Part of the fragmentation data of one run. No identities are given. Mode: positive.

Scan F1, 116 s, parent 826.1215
622.028	100
205.098	26
188.071	22
623.026	16
189.073	5
540.007	5
747.016	5

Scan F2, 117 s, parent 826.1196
622.028	100
188.073	30
623.033	17
205.095	11
540.009	7
159.091	5
543.210	5
206.098	4

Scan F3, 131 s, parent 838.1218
644.014	100
678.855	18
674.368	15
194.058	15
571.213	15
688.209	14
394.196	13
676.642	13
349.139	12
739.199	12
566.035	11
389.082	11
653.216	11
719.635	11

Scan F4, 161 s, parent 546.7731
188.071	100
205.098	40
129.102	28
159.093	20
146.059	18
189.079	14
211.144	14
183.150	14
84.080	12
415.229	10
86.098	10
318.180	9
462.239	7
104.052	7

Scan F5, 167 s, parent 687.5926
219.151	100
120.082	74
247.141	58
229.123	26
461.207	25
647.334	25
227.104	24
528.283	22
216.139	21
273.109	21
496.723	21
101.069	20
326.178	20
591.355	18

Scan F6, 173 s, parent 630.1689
331.096	100
303.086	73
476.113	49
325.069	43
483.109	36
304.096	24
379.237	20
120.084	18
477.119	16
86.095	15
485.115	15
189.084	14
377.063	13
153.014	13

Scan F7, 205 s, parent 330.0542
156.012	100
177.057	85
262.942	76
92.049	73
234.039	63
311.083	63
270.043	56
257.121	54
158.078	52
198.047	51
219.020	51
294.983	49
217.100	47
323.014	47

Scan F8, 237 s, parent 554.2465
554.247	100
536.245	16
537.246	5
143.119	4
115.085	4
461.039	3
419.956	3
183.150	3
376.021	3
447.103	3
457.659	3
166.060	3
518.222	3
177.102	3

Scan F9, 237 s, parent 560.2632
560.264	100
558.222	10
337.246	6
199.095	5
524.248	5
356.919	5
465.651	5
507.240	4
445.233	4
212.960	4
217.140	4
380.893	4
478.877	4
224.919	4

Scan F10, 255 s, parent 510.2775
510.281	100
433.237	14
474.254	12
357.223	11
280.877	10
307.105	10
492.279	9
508.252	9
367.061	8
144.086	8
369.068	8
286.124	8
99.983	8
451.239	7

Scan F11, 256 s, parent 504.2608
504.260	100
486.263	16
468.240	8
348.165	7
487.260	7
127.038	6
425.056	6
450.226	6
377.994	6
363.153	6
220.940	5
276.113	5
337.864	5
384.064	5

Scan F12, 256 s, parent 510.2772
510.276	100
504.266	20
454.091	18
474.289	16
361.061	16
377.149	14
382.201	14
238.891	13
344.389	13
404.959	13
364.972	11
474.251	11
322.946	11
459.837	10

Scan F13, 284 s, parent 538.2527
538.251	100
521.250	19
270.964	15
472.663	15
86.098	12
520.233	12
269.043	10
269.187	10
402.983	10
241.034	10
270.001	10
502.215	9
236.169	9
348.899	9

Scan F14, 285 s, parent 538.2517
538.250	100
520.236	33
502.232	15
521.249	14
249.031	11
170.898	11
258.914	10
375.864	10
520.195	10
309.131	10
506.253	9
275.890	9
505.236	9
288.998	9

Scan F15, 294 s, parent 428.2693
355.263	100
356.266	28
411.220	7
245.153	6
373.275	5
147.117	4

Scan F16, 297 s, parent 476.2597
355.265	100
465.250	72
447.242	46
356.266	42
432.281	28
466.260	20
448.249	20
456.752	15
456.249	15
431.288	11
355.217	8
467.257	6
337.246	6
186.130	6

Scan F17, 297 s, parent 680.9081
355.262	100
465.252	66
373.270	51
356.272	34
374.286	29
456.744	20
483.252	19
428.276	17
624.406	17
632.408	15
651.893	15
428.309	15
241.198	15
477.253	15

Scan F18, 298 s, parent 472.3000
431.279	100
447.237	29
355.261	29
465.250	27
432.280	26
472.298	22
466.257	11
431.197	9
435.249	9
161.131	8
254.216	8
448.249	8
433.279	7
125.129	7

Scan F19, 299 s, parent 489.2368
447.243	100
465.253	93
431.273	47
80.947	38
453.267	35
429.238	22
483.260	17
411.226	17
416.725	15
420.236	15
323.254	13
445.270	12
392.461	11
456.754	11

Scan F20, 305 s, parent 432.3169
177.140	100
352.050	100
215.177	85
308.963	83
321.263	83
136.118	81
339.261	73
424.983	73
186.948	71
256.962	71
158.085	69
177.999	66
306.209	64
230.162	63

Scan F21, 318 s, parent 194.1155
135.044	100
107.050	21
172.953	15
103.956	11
147.093	11
136.055	10
149.009	9
108.985	8
146.964	8
108.050	7
109.051	7
136.088	7
80.992	7
160.921	6

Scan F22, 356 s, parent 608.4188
357.279	100
358.282	27
449.257	22
431.246	11
467.267	8
394.266	4
359.287	4
339.269	4

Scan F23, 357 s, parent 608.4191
357.279	100
358.282	30
449.257	27
431.246	19
467.266	14
450.260	9
468.270	6
339.267	5
359.286	4
412.272	4

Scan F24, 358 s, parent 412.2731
357.278	100
358.284	18
147.117	11
249.184	9
189.162	9
135.119	9
221.156	8
149.134	8
395.228	8
261.182	7
215.182	7
339.273	5
321.261	5
207.134	5

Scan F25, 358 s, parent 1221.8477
829.555	100
437.263	57
830.559	57
825.543	27
824.543	24
438.268	19
831.563	17
823.542	6
826.550	6
832.568	5
827.532	4

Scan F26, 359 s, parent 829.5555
437.264	100
437.194	33
438.270	30
415.284	12
438.197	6
829.556	6
416.283	4
757.504	4

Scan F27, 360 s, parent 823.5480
437.267	100
627.891	93
431.253	72
627.396	69
415.280	41
449.254	36
618.885	30
434.295	26
434.243	24
435.250	24
438.273	24
620.381	22
556.872	22
618.387	20

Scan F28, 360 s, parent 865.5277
473.241	100
437.267	28
475.242	21
474.241	16
415.282	11
476.239	11
438.255	9
467.274	7
475.130	6
470.359	6
458.779	6
843.018	6
370.206	5
707.915	5

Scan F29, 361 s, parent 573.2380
437.263	100
438.271	63
505.247	14
352.109	13
284.124	13
450.257	12
529.174	12
506.267	11
181.080	10
413.248	10
432.241	10
185.077	9
437.191	9
530.204	9

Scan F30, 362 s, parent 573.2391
437.265	100
505.246	21
438.267	18
83.083	12
443.230	12
179.077	11
328.863	10
332.043	10
415.266	10
479.254	10
447.223	9
366.883	9
451.265	9
467.278	9

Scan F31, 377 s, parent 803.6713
184.074	100
226.953	21
330.912	14
128.955	13
185.076	8
785.666	8
280.927	8
200.948	8
158.961	7
426.849	7
104.106	6
262.919	6
485.163	6
100.941	6

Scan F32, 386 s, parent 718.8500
184.073	100
310.930	31
86.096	18
577.516	16
590.167	15
242.938	15
200.957	14
364.205	14
266.257	10
255.977	9
174.957	9
326.983	9
378.237	9
254.892	8

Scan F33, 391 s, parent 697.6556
360.327	100
184.074	36
226.955	27
361.327	15
158.964	10
218.927	8
689.606	7
191.096	6
419.086	6
90.976	6
358.250	6
377.259	5
627.957	5
80.946	5

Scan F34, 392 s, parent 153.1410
153.138	100
96.081	13
111.093	7
124.055	6
126.112	6
125.073	5
123.089	4

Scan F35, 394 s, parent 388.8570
225.044	100
223.065	44
184.073	36
224.062	32
185.889	29
149.044	21
167.056	19
208.028	17
207.032	15
226.043	12
295.246	12
300.064	12
122.096	11
160.081	10

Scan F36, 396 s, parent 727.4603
184.073	100
542.488	96
666.484	75
543.494	48
727.468	36
725.561	27
320.864	27
667.488	25
86.096	24
668.494	21
146.985	18
323.144	12
685.426	11
171.061	10

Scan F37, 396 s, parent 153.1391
153.141	100
125.107	14
111.093	13
151.088	8
95.075	7
110.074	7
134.093	6
151.057	6
98.079	6
134.067	5

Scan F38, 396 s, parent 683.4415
90.978	100
341.811	75
226.880	72
313.205	60
112.078	58
135.003	58
253.101	58
162.097	54
226.956	54
346.791	54
216.918	52
292.302	52
372.113	52
174.955	51

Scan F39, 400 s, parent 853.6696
794.601	100
670.614	63
378.922	46
795.603	45
853.676	43
226.950	35
446.897	25
184.076	24
264.274	19
292.295	19
341.373	18
669.340	17
666.594	16
387.433	16

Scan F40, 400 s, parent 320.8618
184.891	100
185.890	11
180.082	11
191.113	7
261.141	7
149.135	6
319.205	6
151.070	5

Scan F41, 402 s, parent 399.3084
399.305	100
213.051	13
231.087	12
397.295	12
336.299	10
264.278	9
85.100	9
180.077	8
319.214	8
184.071	7
211.096	7
161.018	6
329.245	6
355.969	5

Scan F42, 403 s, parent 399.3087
399.305	100
128.953	19
184.885	13
305.288	11
97.102	9
115.965	9
135.114	9
198.930	9
264.267	9
191.065	7
256.996	7
265.267	7
93.068	6
312.219	5

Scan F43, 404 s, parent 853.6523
794.601	100
242.939	42
670.606	40
378.914	39
184.071	37
795.606	30
671.605	27
310.931	26
204.088	22
446.914	18
174.953	17
186.076	16
580.527	15
514.887	14

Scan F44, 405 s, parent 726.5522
542.491	100
666.481	72
184.076	36
320.867	34
667.490	28
668.497	21
628.537	19
83.050	19
669.458	17
723.479	15
158.961	15
86.098	14
146.982	14
544.497	14

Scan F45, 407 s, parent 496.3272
496.329	100
90.977	68
158.963	63
226.949	49
83.062	22
213.236	12
92.984	11
357.090	11
493.357	10
139.113	9
236.136	9
251.006	9
295.010	9
437.270	9

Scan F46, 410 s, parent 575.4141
575.412	100
200.952	12
437.261	9
573.503	8
227.050	8
572.788	7
82.073	7
491.239	7
573.138	7
529.048	7
465.405	6
166.924	6
520.339	6
561.393	6

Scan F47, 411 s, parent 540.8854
200.950	100
311.295	32
90.976	16
256.264	15
257.263	9
285.300	8
283.286	7
284.294	7
253.873	7
283.266	6
475.397	6
538.596	6
95.088	6
265.271	6

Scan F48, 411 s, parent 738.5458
738.549	100
184.074	92
735.476	14
226.951	11
83.065	10
691.516	10
200.951	9
736.507	9
158.962	8
362.937	7
468.887	7
161.018	7
680.490	7
373.149	7

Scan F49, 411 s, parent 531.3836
531.385	100
158.962	33
283.267	31
90.975	10
200.953	10
282.814	8
282.885	8
226.961	8
246.073	8
132.962	7
252.111	7
242.843	6
529.338	6
486.264	5

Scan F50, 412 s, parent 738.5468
738.549	100
184.073	45
226.952	16
128.952	10
185.073	10
90.978	7
83.086	7
735.505	7
146.981	6
239.238	6
400.901	6
736.501	6
332.924	5
673.511	5

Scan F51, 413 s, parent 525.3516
525.350	100
252.875	39
522.597	33
523.593	24
253.874	21
522.266	18
320.866	17
523.285	15
389.214	14
184.885	12
293.145	11
496.337	10
265.168	9
365.145	9

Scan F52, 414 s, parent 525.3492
525.348	100
522.595	59
252.876	41
184.891	39
320.859	25
523.614	14
457.326	14
523.577	13
523.297	12
348.267	12
132.982	10
283.264	10
346.811	10
256.259	10

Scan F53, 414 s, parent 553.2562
553.257	100
550.627	64
551.627	21
264.266	11
415.280	8
282.278	8
127.133	7
298.357	7
437.260	7
80.949	6
352.803	6
548.251	5
284.269	5
238.919	5

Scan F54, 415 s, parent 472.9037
471.332	100
200.952	97
471.275	16
158.967	13
252.876	11
201.957	10
373.124	10
471.394	10
337.134	9
90.977	9
397.169	9
471.223	9
205.008	9
132.986	7

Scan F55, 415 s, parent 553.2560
553.258	100
550.628	40
551.636	18
419.187	11
298.352	8
226.949	5
264.271	4
485.108	3
265.289	3
213.007	3
539.371	3
551.355	3
216.921	3
263.173	3

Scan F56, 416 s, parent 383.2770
383.277	100
355.284	12
184.888	11
184.070	10
324.315	9
182.894	8
248.993	8
268.056	7
83.063	7
107.085	6
182.020	6
381.396	5

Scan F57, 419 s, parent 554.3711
554.369	100
551.630	49
552.637	23
278.148	15
264.286	14
158.964	13
551.316	12
226.956	11
456.181	11
551.344	10
287.016	10
362.861	10
133.085	9
552.805	9

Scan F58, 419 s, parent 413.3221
413.324	100
91.052	18
331.215	16
411.202	12
186.118	9
281.097	9
237.106	9
371.147	9
357.167	8
147.070	8
119.084	8
310.133	8
343.212	7
333.162	6

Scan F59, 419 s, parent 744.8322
200.952	100
184.074	47
336.925	29
404.917	16
226.947	11
164.006	10
605.540	9
604.535	8
683.480	7
338.926	7
607.570	7
603.535	6
85.100	6
320.862	6

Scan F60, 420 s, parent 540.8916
200.952	100
256.264	79
311.294	68
284.294	37
257.267	17
283.266	17
90.977	12
312.299	10
264.273	7
302.321	7
265.281	5
336.925	5
285.298	5
252.877	5

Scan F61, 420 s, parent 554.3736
554.372	100
551.629	57
200.951	16
216.922	13
552.631	12
90.975	10
551.365	10
226.953	10
352.803	9
176.036	8
280.965	8
552.352	7
191.066	7
283.284	7

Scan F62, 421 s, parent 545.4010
545.408	100
252.872	14
272.969	13
362.852	11
99.079	10
321.853	10
543.571	9
294.859	8
395.251	8
197.937	8
506.028	8
184.883	8
467.820	8
90.976	7

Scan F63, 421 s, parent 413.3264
413.322	100
119.086	12
107.967	9
140.976	9
308.901	8
247.818	8
371.161	8
373.157	7
101.072	7
397.266	7
203.110	6
219.061	6
308.121	6
301.218	6

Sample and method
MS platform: maXis
Preparation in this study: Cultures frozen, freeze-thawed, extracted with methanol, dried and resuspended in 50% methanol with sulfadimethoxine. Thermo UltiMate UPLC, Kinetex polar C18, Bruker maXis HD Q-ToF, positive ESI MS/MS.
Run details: medium: fecal culture medium with bile salts; method: polar C18 reverse phase, positive ESI, maXis Q-ToF; time: 72 h anaerobic incubation; run type: medium control; extract: methanol
Study: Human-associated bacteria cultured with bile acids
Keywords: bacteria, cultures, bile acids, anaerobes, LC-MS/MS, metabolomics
